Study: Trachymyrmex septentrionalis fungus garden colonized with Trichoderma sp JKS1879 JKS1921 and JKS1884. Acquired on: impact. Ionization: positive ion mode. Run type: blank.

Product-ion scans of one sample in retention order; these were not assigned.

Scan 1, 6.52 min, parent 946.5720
ABUNDANT [>50%] | 755.4678
LESS ABUNDANT [10-50%] | 282.1819, 355.1973, 381.2478, 440.2489, 653.3636, 738.4164, 739.4190, 756.4686, 757.4742, 769.4828, 851.5037
LOW ABUNDANCE [<10%] | 270.1458, 356.2000, 375.2234, 382.2513, 441.2538, 484.3163, 509.3061, 510.3068, 568.3109, 638.3557, 654.3657, 740.4171, 768.5005, 770.4882, 852.4966, 938.5347

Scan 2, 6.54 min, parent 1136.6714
ABUNDANT [>50%] | 440.2497, 653.3635, 738.4150
LESS ABUNDANT [10-50%] | 270.1452, 355.1967, 356.2014, 441.2532, 568.3090, 654.3650, 739.4187, 851.4989, 852.5064, 1136.6766
LOW ABUNDANCE [<10%] | 299.1709, 384.2228, 442.2541, 569.3135, 655.3669, 740.4212, 853.5068, 920.5199, 938.5384, 939.5413, 1033.6058, 1034.6084

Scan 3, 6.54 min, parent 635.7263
ABUNDANT [>50%] | 199.1092, 270.1451, 355.1969
LESS ABUNDANT [10-50%] | 169.1355, 197.1305, 214.1216, 242.1495, 271.1472, 282.1815, 299.1714, 356.2007, 384.2220, 395.2640, 440.2490, 441.2547, 523.3256
LOW ABUNDANCE [<10%] | 128.0747, 200.1128, 228.1696, 229.1559, 283.1826, 327.2030, 339.2023, 357.2124, 374.2396, 412.2558, 481.2768, 499.2895

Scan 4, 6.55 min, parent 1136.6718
ABUNDANT [>50%] | 440.2485, 653.3618, 738.4150
LESS ABUNDANT [10-50%] | 355.1975, 356.1975, 441.2521, 568.3081, 654.3692, 739.4172, 740.4178, 851.5010, 852.5067, 1136.6720
LOW ABUNDANCE [<10%] | 199.1133, 270.1461, 327.2105, 357.2061, 384.2213, 442.2575, 569.3167, 655.3591, 853.4915, 920.5310, 938.5309, 939.5372, 1033.6063, 1034.6112, 1035.5916

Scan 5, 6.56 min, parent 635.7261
ABUNDANT [>50%] | 270.1443, 355.1960
LESS ABUNDANT [10-50%] | 169.1355, 197.1290, 199.1088, 214.1171, 242.1518, 271.1439, 282.1817, 299.1706, 356.1992, 357.2204, 374.2408, 384.2238, 412.2580, 440.2531
LOW ABUNDANCE [<10%] | 200.1134, 229.1573, 327.2011, 339.2044, 356.2348, 393.2141, 395.2656, 441.2554, 469.3100, 481.2719, 523.3237, 612.3683

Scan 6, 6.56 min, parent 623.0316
ABUNDANT [>50%] | 540.0067, 623.0323
LESS ABUNDANT [10-50%] | 331.9533, 393.9701, 413.9751, 415.9727, 455.9870, 475.9934, 477.9897, 541.0089, 558.0161
LOW ABUNDANCE [<10%] | 125.9943, 245.9375, 269.9364, 287.9453, 289.9434, 290.9252, 309.9511, 333.9491, 351.9589, 353.9534, 373.9645, 395.9663, 411.9776, 457.9852, 477.0004, 478.9830, 559.0197

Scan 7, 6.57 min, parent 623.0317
ABUNDANT [>50%] | 540.0056, 623.0317
LESS ABUNDANT [10-50%] | 331.9539, 393.9693, 413.9768, 415.9717, 455.9883, 475.9933, 477.9885, 541.0096, 558.0167
LOW ABUNDANCE [<10%] | 245.9373, 269.9388, 287.9486, 289.9439, 290.9260, 291.9370, 292.9204, 329.9572, 333.9476, 349.9661, 351.9619, 353.9554, 373.9634, 395.9671, 457.9825, 478.9858, 559.0207

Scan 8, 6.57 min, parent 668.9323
ABUNDANT [>50%] | 269.1865, 368.2538, 453.3060
LESS ABUNDANT [10-50%] | 118.1261, 129.1068, 212.1653, 242.1498, 270.1922, 299.1729, 340.2601, 356.1940, 369.2577, 384.2250, 441.2825, 454.3090, 469.2753, 512.2785, 567.3514, 666.4233
LOW ABUNDANCE [<10%] | 184.1734, 214.1214, 231.2041, 328.1984, 341.2617, 367.2303, 510.3273, 586.3900, 597.3341

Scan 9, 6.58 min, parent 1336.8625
ABUNDANT [>50%] | 666.4203, 751.4751, 1049.6366, 1219.7511
LESS ABUNDANT [10-50%] | 453.3062, 454.3067, 540.3109, 567.3458, 568.3508, 586.3936, 597.3345, 667.4305, 752.4722, 753.4762, 808.4908, 865.5154, 866.5233, 964.5884, 965.5917, 1050.6426, 1051.6465, 1106.6838, 1220.7506, 1221.7167
LOW ABUNDANCE [<10%] | 587.4015, 809.5012, 966.5969, 1107.6678

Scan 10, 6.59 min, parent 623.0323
ABUNDANT [>50%] | 540.0061, 623.0332
LESS ABUNDANT [10-50%] | 331.9543, 393.9707, 413.9769, 415.9729, 455.9862, 475.9901, 477.9892, 541.0099, 558.0176
LOW ABUNDANCE [<10%] | 204.9774, 245.9390, 269.9382, 274.9318, 287.9468, 289.9431, 290.9265, 291.9382, 311.9492, 329.9585, 333.9525, 351.9599, 353.9556, 373.9657, 395.9683, 457.9846, 478.9876

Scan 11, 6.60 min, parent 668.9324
ABUNDANT [>50%] | 269.1826, 368.2538, 453.3047
LESS ABUNDANT [10-50%] | 129.1068, 212.1669, 242.1500, 270.1855, 299.1705, 340.2646, 356.1944, 369.2615, 370.2097, 384.2246, 385.2182, 413.2226, 441.2758, 454.3069, 469.2756, 512.2773, 540.3190, 586.3992, 597.3450, 622.0331
LOW ABUNDANCE [<10%] | 184.1734, 214.1224, 231.2086, 341.2575, 470.2891

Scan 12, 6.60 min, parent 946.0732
ABUNDANT [>50%] | 769.4831
LESS ABUNDANT [10-50%] | 270.1429, 282.1804, 341.1842, 355.1931, 395.2657, 426.2380, 440.2480, 454.2611, 523.3252, 639.3486, 640.3419, 653.3643, 724.4017, 738.4083, 752.4271, 768.4996, 770.4814, 771.4914, 837.4796, 838.4848
LOW ABUNDANCE [<10%] | 283.1826, 668.3875, 680.4264, 725.4028, 777.4469, 922.5580, 924.5354

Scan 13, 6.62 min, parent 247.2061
ABUNDANT [>50%] | 107.0548
LESS ABUNDANT [10-50%] | 135.0823, 163.1141
LOW ABUNDANCE [<10%] | 96.0548, 108.0587, 119.0843, 121.0703, 124.0928, 136.0878, 149.0971, 189.1182

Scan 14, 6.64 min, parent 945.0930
ABUNDANT [>50%] | 768.4999
LESS ABUNDANT [10-50%] | 355.1976, 440.2509, 653.3599, 738.4152, 739.4200, 769.5015, 770.4958
LOW ABUNDANCE [<10%] | 228.1711, 270.1415, 282.1811, 356.2037, 356.2262, 357.2105, 374.2379, 395.2687, 396.2700, 441.2529, 523.3292, 524.3265, 568.3141, 651.3777, 654.3699, 740.4240, 851.4998, 852.5095, 922.5362, 923.5421

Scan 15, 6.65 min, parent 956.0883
ABUNDANT [>50%] | 440.2484, 769.4854
LESS ABUNDANT [10-50%] | 270.1467, 355.1971, 441.2499, 653.3625, 654.3634, 738.4161, 739.4193, 770.4888, 790.4821, 791.4724, 851.4952
LOW ABUNDANCE [<10%] | 282.1827, 375.2235, 395.2686, 396.2705, 399.2576, 484.3088, 524.3048, 568.2933, 652.3699, 697.4234, 768.5096, 771.4920, 772.4877, 852.5043, 938.5395

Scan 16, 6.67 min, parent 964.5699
ABUNDANT [>50%] | 791.4669, 792.4676
LESS ABUNDANT [10-50%] | 355.1975, 440.2480, 653.3586, 738.4128, 739.4185, 769.4798, 851.5011
LOW ABUNDANCE [<10%] | 270.1429, 282.1791, 356.1997, 395.2669, 441.2558, 545.3036, 568.3065, 654.3657, 655.3619, 674.3500, 740.4142, 768.5062, 770.4866, 793.4729, 794.4732, 852.5063, 938.5389, 939.5425

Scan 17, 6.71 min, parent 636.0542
ABUNDANT [>50%] | 270.1452, 282.1813, 355.1971
LESS ABUNDANT [10-50%] | 169.1367, 197.1303, 199.1094, 214.1185, 242.1513, 271.1472, 283.1825, 299.1717, 356.1998, 384.2242, 395.2653, 440.2485
LOW ABUNDANCE [<10%] | 128.0749, 200.1133, 229.1561, 327.2014, 357.2100, 367.2672, 375.2226, 385.2264, 399.2603, 412.2561, 441.2516, 497.3085, 523.3251

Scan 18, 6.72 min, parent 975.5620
ABUNDANT [>50%] | 975.5637
LESS ABUNDANT [10-50%] | 440.2527, 653.3578, 738.4128, 791.4697
LOW ABUNDANCE [<10%] | 282.1787, 355.1935, 375.2250, 441.2476, 568.3081, 654.3616, 739.4173, 740.4205, 769.4850, 770.4868, 792.4659, 793.4711, 807.4485, 808.4358, 851.4866, 853.4852, 938.5341, 939.5283, 972.0632, 972.5541, 973.0549, 973.5605, 974.0560

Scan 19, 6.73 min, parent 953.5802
ABUNDANT [>50%] | 769.4828
LESS ABUNDANT [10-50%] | 282.1811, 355.1974, 395.2633, 440.2495, 653.3637, 654.3649, 738.4146, 739.4163, 770.4852, 771.4918
LOW ABUNDANCE [<10%] | 270.1461, 356.1977, 357.2094, 375.2241, 399.2590, 441.2522, 484.3119, 523.3253, 524.3247, 568.3088, 652.3673, 655.3671, 697.4241, 740.4222, 851.4979, 852.5029, 938.5319

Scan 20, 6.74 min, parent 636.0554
ABUNDANT [>50%] | 199.1080, 270.1444, 282.1831, 355.1978
LESS ABUNDANT [10-50%] | 197.1319, 214.1222, 271.1466, 299.1758, 300.1703, 327.2043, 356.1985, 357.2175, 369.2624, 384.2148, 395.2653, 412.2517, 440.2491, 469.2762
LOW ABUNDANCE [<10%] | 200.1150, 258.1228, 272.1493, 313.1776, 375.2299, 394.2442, 481.2787, 497.3006, 585.3497, 612.3765

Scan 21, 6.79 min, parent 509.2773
ABUNDANT [>50%] | 509.2764
LESS ABUNDANT [10-50%] | 453.2158
LOW ABUNDANCE [<10%] | 207.0933, 247.0847, 284.3331, 341.1998, 397.1683, 454.2194, 471.2131

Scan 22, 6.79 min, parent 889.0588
ABUNDANT [>50%] | 413.2350, 512.3054
LESS ABUNDANT [10-50%] | 296.1974, 300.1552, 341.2184, 381.2498, 382.2506, 426.2720, 509.2958, 513.3106, 537.3347, 612.4037, 613.4041, 622.0171, 622.3844, 623.3873, 640.3697, 739.4354, 740.4293, 853.5596, 854.5598
LOW ABUNDANCE [<10%] | 270.3123, 282.1435, 414.2450, 623.0287, 697.4587, 838.5012, 839.5085

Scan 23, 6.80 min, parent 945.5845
ABUNDANT [>50%] | 769.4839
LESS ABUNDANT [10-50%] | 282.1809, 355.1961, 395.2625, 440.2496, 653.3620, 738.4157, 739.4180, 770.4860, 771.4937
LOW ABUNDANCE [<10%] | 270.1442, 356.2001, 357.2123, 367.2690, 375.2203, 383.2631, 441.2517, 468.3163, 523.3252, 568.3102, 652.3659, 654.3643, 738.3516, 772.4965, 851.5006, 852.5062, 922.5441, 923.5500

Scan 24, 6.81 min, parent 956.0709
ABUNDANT [>50%] | 440.2503, 769.4879, 791.4690, 792.4708
LESS ABUNDANT [10-50%] | 355.1981, 653.3665, 654.3582, 738.4180, 739.4181, 770.4872, 793.4766, 851.5107
LOW ABUNDANCE [<10%] | 199.1057, 270.1432, 282.1857, 356.1961, 375.2237, 395.2701, 396.2698, 441.2558, 523.3252, 568.3050, 652.3746, 655.3686, 740.4293, 768.4933, 783.4949, 922.5330

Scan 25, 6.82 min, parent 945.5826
ABUNDANT [>50%] | 769.4836
LESS ABUNDANT [10-50%] | 282.1795, 355.1956, 375.2219, 395.2708, 440.2486, 441.2472, 523.3218, 652.3643, 653.3663, 654.3582, 738.4109, 739.4160, 770.4901, 851.5004
LOW ABUNDANCE [<10%] | 197.1236, 270.1473, 356.2013, 442.2579, 488.2982, 509.2822, 524.3206, 553.3696, 568.3149, 770.4240, 771.4915, 922.5386, 923.5491

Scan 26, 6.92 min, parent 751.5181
ABUNDANT [>50%] | 751.5169
LOW ABUNDANCE [<10%] | 101.0252, 157.1039, 157.1363, 164.9301, 177.1107, 184.0795, 202.1043, 275.1654, 284.2887, 288.1226, 363.0248, 570.5148, 574.4954, 577.4844, 589.5516, 677.4291

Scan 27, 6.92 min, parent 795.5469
ABUNDANT [>50%] | 795.5462
LESS ABUNDANT [10-50%] | 184.0792
LOW ABUNDANCE [<10%] | 105.0798, 263.1541, 284.3235, 322.8873, 337.0996, 410.1717, 502.1034, 527.8083, 530.9005, 567.3223, 606.5524, 607.5486, 716.0344, 729.9549

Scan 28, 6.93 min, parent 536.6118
ABUNDANT [>50%] | 536.6109
LESS ABUNDANT [10-50%] | 284.3307
LOW ABUNDANCE [<10%] | 95.0893, 116.0102, 147.1216, 162.0688, 191.1143, 205.1298, 231.0734, 245.1346, 255.1574, 277.1459, 282.2845, 295.0498, 439.4368, 489.7255, 534.6091

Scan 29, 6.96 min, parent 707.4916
ABUNDANT [>50%] | 707.4915
LOW ABUNDANCE [<10%] | 184.0752, 223.0247, 230.1436, 239.2440, 250.1649, 271.1292, 285.3357, 288.0956, 329.9667, 366.2368, 374.1552, 379.1693, 401.2393, 455.9751, 519.2534, 545.1263, 642.1141, 703.4470, 705.9673

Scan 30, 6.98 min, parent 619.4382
ABUNDANT [>50%] | 619.4383
LESS ABUNDANT [10-50%] | 393.9699, 477.9882, 540.0054, 558.0167
LOW ABUNDANCE [<10%] | 125.9946, 204.9740, 245.9383, 269.9388, 274.9309, 287.9460, 289.9431, 291.9381, 331.9535, 349.9637, 351.9602, 353.9551, 373.9626, 391.9760, 395.9659, 411.9843, 413.9763, 415.9726, 455.9873, 457.9798, 475.9908, 478.9850, 541.0080

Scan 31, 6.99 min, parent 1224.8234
ABUNDANT [>50%] | 453.3065, 666.4227, 751.4716, 808.4953, 921.5839
LESS ABUNDANT [10-50%] | 299.1679, 368.2536, 454.3074, 469.2778, 510.3237, 567.3509, 568.3600, 667.4252, 752.4761, 753.4834, 809.5004, 922.5876
LOW ABUNDANCE [<10%] | 242.1483, 269.1903, 340.2662, 569.3513, 638.4190, 668.4280, 772.5249, 773.5150, 810.5065, 1020.6964, 1038.6705

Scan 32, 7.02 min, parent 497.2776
ABUNDANT [>50%] | 497.2766
LESS ABUNDANT [10-50%] | 441.2187, 442.2162
LOW ABUNDANCE [<10%] | 142.0675, 156.0890, 159.0894, 175.0419, 184.0896, 235.0483, 236.8489, 250.9155, 252.0582, 253.0669, 296.3215, 338.1332, 355.2202, 360.2572, 363.1813, 365.1626, 385.1486, 386.1555, 394.3598, 437.2383, 443.2346, 454.3263, 459.2239, 482.2353, 495.5137

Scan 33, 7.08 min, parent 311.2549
ABUNDANT [>50%] | 311.2573
LOW ABUNDANCE [<10%] | 116.0103, 123.0827, 123.1205, 181.1048, 213.1055, 218.1302

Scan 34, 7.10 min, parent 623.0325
ABUNDANT [>50%] | 540.0065, 623.0311
LESS ABUNDANT [10-50%] | 331.9538, 393.9715, 413.9761, 415.9742, 455.9893, 475.9943, 477.9887, 541.0082, 558.0157
LOW ABUNDANCE [<10%] | 269.9365, 289.9415, 291.9395, 351.9581, 373.9602, 391.9743, 457.9853

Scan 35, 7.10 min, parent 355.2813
ABUNDANT [>50%] | 296.3309, 338.3759
LESS ABUNDANT [10-50%] | 339.3808, 355.2831
LOW ABUNDANCE [<10%] | 100.1190, 284.3268, 297.3371, 337.3604

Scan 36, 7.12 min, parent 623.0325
ABUNDANT [>50%] | 540.0058, 623.0329
LESS ABUNDANT [10-50%] | 331.9531, 393.9697, 413.9781, 415.9724, 455.9873, 475.9930, 477.9901, 541.0085, 558.0174
LOW ABUNDANCE [<10%] | 245.9362, 269.9388, 287.9472, 289.9462, 290.9302, 291.9386, 309.9507, 329.9607, 333.9529, 349.9669, 351.9626, 353.9562, 373.9659, 391.9760, 395.9645, 457.9821, 478.9882

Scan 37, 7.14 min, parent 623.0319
ABUNDANT [>50%] | 540.0054, 623.0320
LESS ABUNDANT [10-50%] | 393.9698, 413.9754, 415.9695, 455.9855, 475.9923, 477.9879, 558.0164
LOW ABUNDANCE [<10%] | 125.9960, 269.9385, 289.9426, 290.9305, 309.9525, 311.9474, 329.9580, 331.9533, 333.9493, 349.9620, 351.9612, 352.9450, 353.9553, 373.9635, 391.9754, 395.9646, 457.9840, 478.9881, 541.0073

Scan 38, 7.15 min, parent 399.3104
ABUNDANT [>50%] | 399.3094
LESS ABUNDANT [10-50%] | 311.2907
LOW ABUNDANCE [<10%] | 113.9688, 164.9322, 199.1456, 231.2457, 338.3436, 349.9774, 396.4176, 397.2472

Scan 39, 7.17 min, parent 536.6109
ABUNDANT [>50%] | 536.6108
LOW ABUNDANCE [<10%] | 147.1232, 184.0758, 193.0842, 202.1146, 217.0894, 252.0438, 270.3272, 282.3170, 284.3325, 289.0954, 310.3067, 363.1714, 463.5155, 463.8019, 497.2802, 534.5947

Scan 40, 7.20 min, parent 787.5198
ABUNDANT [>50%] | 184.0756
LESS ABUNDANT [10-50%] | 127.1170, 133.1049, 151.1135, 169.1231
LOW ABUNDANCE [<10%] | 107.0902, 109.1063, 128.1153, 152.1196, 185.0776, 187.1352, 229.1422, 337.2275, 603.5378, 604.5364, 605.5553

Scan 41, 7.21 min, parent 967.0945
ABUNDANT [>50%] | 769.4853
LESS ABUNDANT [10-50%] | 282.1810, 355.1988, 356.2013, 395.2613, 453.3130, 468.2796, 523.3282, 680.4491, 681.3959, 766.4480, 767.4537, 770.4905, 771.4905, 879.5329
LOW ABUNDANCE [<10%] | 197.1228, 270.1414, 353.2502, 369.2571, 375.1987, 396.2762, 399.2666, 412.2548, 502.3258, 510.3440, 596.3350, 655.3651, 768.4474

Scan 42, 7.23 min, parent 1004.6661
ABUNDANT [>50%] | 1004.6621
LESS ABUNDANT [10-50%] | 758.5082
LOW ABUNDANCE [<10%] | 120.0916, 197.1630, 228.1413, 255.1133, 311.0600, 314.1701, 338.8109, 369.2648, 383.1613, 548.1212, 759.5098, 765.5176, 1002.6376

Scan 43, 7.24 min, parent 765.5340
ABUNDANT [>50%] | 765.5348
LESS ABUNDANT [10-50%] | 184.0751
LOW ABUNDANCE [<10%] | 109.1036, 119.0899, 133.0874, 148.1268, 149.1362, 185.0702, 194.9998, 211.1543, 212.2415, 226.9478, 269.1724, 307.2524, 349.2435, 508.2902, 703.4831

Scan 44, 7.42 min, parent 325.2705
ABUNDANT [>50%] | 325.2723
LOW ABUNDANCE [<10%] | 95.0896, 97.1087, 111.0900, 111.1191, 121.1023, 124.1146, 134.1035, 149.1325, 151.1145, 157.0834, 164.1556, 187.1500, 198.1007, 226.1087, 274.2216, 284.3339, 285.3249, 323.3384

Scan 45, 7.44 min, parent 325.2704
ABUNDANT [>50%] | 325.2686
LOW ABUNDANCE [<10%] | 131.0876, 149.1282, 163.0797, 167.9947, 195.9528, 209.9981, 279.1167, 284.3237, 309.1710

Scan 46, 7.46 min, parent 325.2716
ABUNDANT [>50%] | 123.1241, 125.1445, 184.1669, 198.0998, 284.2877, 323.3357

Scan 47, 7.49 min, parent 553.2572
ABUNDANT [>50%] | 553.2562
LESS ABUNDANT [10-50%] | 296.3358, 419.1822, 550.5825, 550.6155, 551.5934
LOW ABUNDANCE [<10%] | 142.1341, 163.1528, 179.0235, 182.1911, 189.1685, 198.8603, 252.9546, 268.2775, 282.3091, 283.3193, 284.3225, 285.3397, 297.3391, 316.3326, 320.1980, 365.2217, 420.1821, 534.5748, 535.6009

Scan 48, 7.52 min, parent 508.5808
ABUNDANT [>50%] | 508.5794
LOW ABUNDANCE [<10%] | 128.9598, 162.9971, 205.0191, 210.0807, 219.1701, 229.0974, 240.9852, 249.1213, 254.0688, 256.2653, 258.7295, 270.3195, 282.3163, 284.2968, 284.3347, 296.1283, 409.0645, 427.2960, 492.5157, 506.5760

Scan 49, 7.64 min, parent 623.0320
ABUNDANT [>50%] | 540.0063, 623.0330
LESS ABUNDANT [10-50%] | 331.9537, 393.9699, 413.9756, 415.9732, 455.9861, 475.9952, 477.9879, 541.0084, 558.0187
LOW ABUNDANCE [<10%] | 125.9969, 204.9765, 245.9362, 269.9387, 287.9471, 289.9445, 290.9281, 329.9565, 333.9518, 351.9578, 353.9546, 391.9746, 416.9616, 456.9936, 457.9826, 478.9880, 559.0198

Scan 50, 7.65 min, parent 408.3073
ABUNDANT [>50%] | 250.1764
LESS ABUNDANT [10-50%] | 123.0693, 136.0792, 150.0932, 164.1069, 178.1232, 251.1800, 266.1710, 267.1740
LOW ABUNDANCE [<10%] | 95.0892, 127.0294, 138.1063, 165.1111, 187.1445, 192.1377, 193.1415, 206.1553, 231.0815, 248.1577, 267.1523, 268.1682, 326.2383

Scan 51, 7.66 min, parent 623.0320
ABUNDANT [>50%] | 540.0052, 623.0322
LESS ABUNDANT [10-50%] | 331.9537, 393.9696, 413.9785, 415.9706, 455.9878, 475.9924, 477.9892, 541.0080, 558.0154
LOW ABUNDANCE [<10%] | 269.9387, 287.9453, 289.9423, 290.9270, 291.9349, 311.9492, 329.9586, 333.9518, 349.9684, 351.9588, 353.9542, 373.9638, 391.9771, 395.9664, 457.9797, 478.9875
